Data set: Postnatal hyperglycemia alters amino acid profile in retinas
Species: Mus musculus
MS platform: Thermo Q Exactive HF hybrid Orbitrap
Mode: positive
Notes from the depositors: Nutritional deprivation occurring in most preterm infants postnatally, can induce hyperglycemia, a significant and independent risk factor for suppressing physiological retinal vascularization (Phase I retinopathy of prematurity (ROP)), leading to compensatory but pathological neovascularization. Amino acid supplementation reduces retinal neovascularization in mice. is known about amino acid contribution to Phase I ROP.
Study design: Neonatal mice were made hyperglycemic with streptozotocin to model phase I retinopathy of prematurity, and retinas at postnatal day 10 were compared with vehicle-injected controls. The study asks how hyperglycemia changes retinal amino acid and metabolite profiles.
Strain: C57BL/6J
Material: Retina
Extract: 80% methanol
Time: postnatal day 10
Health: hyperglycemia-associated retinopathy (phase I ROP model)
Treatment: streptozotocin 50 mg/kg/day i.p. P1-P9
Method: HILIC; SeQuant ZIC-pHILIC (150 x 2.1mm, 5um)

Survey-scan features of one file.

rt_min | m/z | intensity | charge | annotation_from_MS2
17.02 | 322.0765 | 3.3e7 | 1 | C11H16NO10+
17.02 | 665.1284 | 7.1e6 | 1 |
17.02 | 367.1341 | 5.6e6 | 1 |
17.02 | 304.0660 | 1.6e6 | 1 | C11H14NO9+
17.02 | 660.1733 | 8.8e5 | 1 |
17.02 | 339.1032 | 6.5e5 | 1 |
17.09 | 344.0584 | 1.1e7 | 1 | C11H15NNaO10+
17.09 | 212.0948 | 6.0e6 | - | C7H18NO4S+
17.11 | 360.0323 | 5.7e5 | 1 |
17.17 | 100.1125 | 3.8e6 | 1 |
17.61 | 133.0972 | 6.1e6 | 1 |
17.61 | 116.0709 | 3.3e6 | 1 |
17.61 | 115.0869 | 7.8e5 | 1 |
18.00 | 189.1345 | 1.1e6 | 1 | C7H17N4O2+
18.10 | 161.1283 | 3.2e6 | 1 | N-Methyllysine, C7H16N2O2 [M+H]+
18.31 | 137.0709 | 2.9e6 | - |
18.33 | 123.5944 | 1.1e6 | - |
18.35 | 246.1808 | 1.4e7 | 1 |
18.47 | 128.9536 | 1.1e6 | 1 |
19.18 | 147.1125 | 4.5e7 | 1 |
19.18 | 130.0862 | 1.1e7 | 1 |
19.18 | 169.0944 | 3.4e6 | 1 |
19.18 | 191.0764 | 1.2e6 | 1 |
19.18 | 191.1022 | 1.1e6 | 1 |
19.18 | 358.1999 | 8.1e5 | 1 |
19.20 | 84.0813 | 3.8e6 | 1 |
19.20 | 137.1033 | 5.0e5 | - |
19.25 | 155.1267 | 3.1e6 | - |
20.20 | 175.1186 | 5.1e7 | 1 |
20.20 | 185.1269 | 1.0e7 | 1 |
20.20 | 197.1005 | 1.0e6 | 1 | Arginine, C6H14N4O2 [M+Na]+
20.20 | 176.1159 | 7.2e5 | 1 |
20.31 | 130.0975 | 5.2e5 | 1 |
20.70 | 189.1343 | 2.6e6 | 1 | Homoarginine, C7H16N4O2 [M+H]+
24.55 | 128.9534 | 3.5e7 | 1 |
24.55 | 168.9457 | 7.1e6 | 1 |
24.55 | 234.9173 | 3.9e6 | 1 |
24.55 | 106.9719 | 1.6e6 | 1 |
24.55 | 318.8996 | 8.7e5 | 1 |
24.55 | 274.9355 | 7.5e5 | 1 |
24.55 | 380.8998 | 7.0e5 | 1 |
24.55 | 105.0427 | 6.9e5 | 1 |
24.55 | 358.9178 | 5.7e5 | 1 |
24.57 | 296.9176 | 1.5e6 | 1 |
24.57 | 274.9097 | 1.5e6 | 1 |
24.57 | 340.8815 | 4.9e5 | 1 |
24.90 | 184.9198 | 4.9e5 | - |
24.95 | 144.9273 | 2.5e6 | 1 |
25.00 | 78.9563 | 1.4e6 | - |
25.21 | 160.9011 | 3.4e6 | 1 |
25.34 | 238.8752 | 6.0e5 | 1 |
25.36 | 180.8711 | 6.2e5 | - |
25.40 | 176.8749 | 4.2e7 | 1 |
25.40 | 94.9300 | 3.1e7 | 1 |
25.40 | 276.8309 | 3.1e6 | 1 |
25.40 | 338.8313 | 2.3e6 | - |
25.40 | 232.8413 | 2.3e6 | 1 |
25.40 | 314.7867 | 2.1e6 | 1 |
25.40 | 376.7870 | 2.0e6 | 1 |
25.40 | 438.7876 | 1.2e6 | - |
25.40 | 476.7436 | 7.4e5 | 1 |
25.40 | 340.8294 | 6.6e5 | 1 |
25.40 | 538.7441 | 6.1e5 | - |
25.40 | 638.7006 | 5.0e5 | 1 |
25.42 | 138.9192 | 2.1e6 | 1 |
25.42 | 79.9903 | 1.1e6 | - |
25.52 | 250.0505 | 1.1e6 | - |
26.15 | 144.9274 | 1.0e6 | 1 |
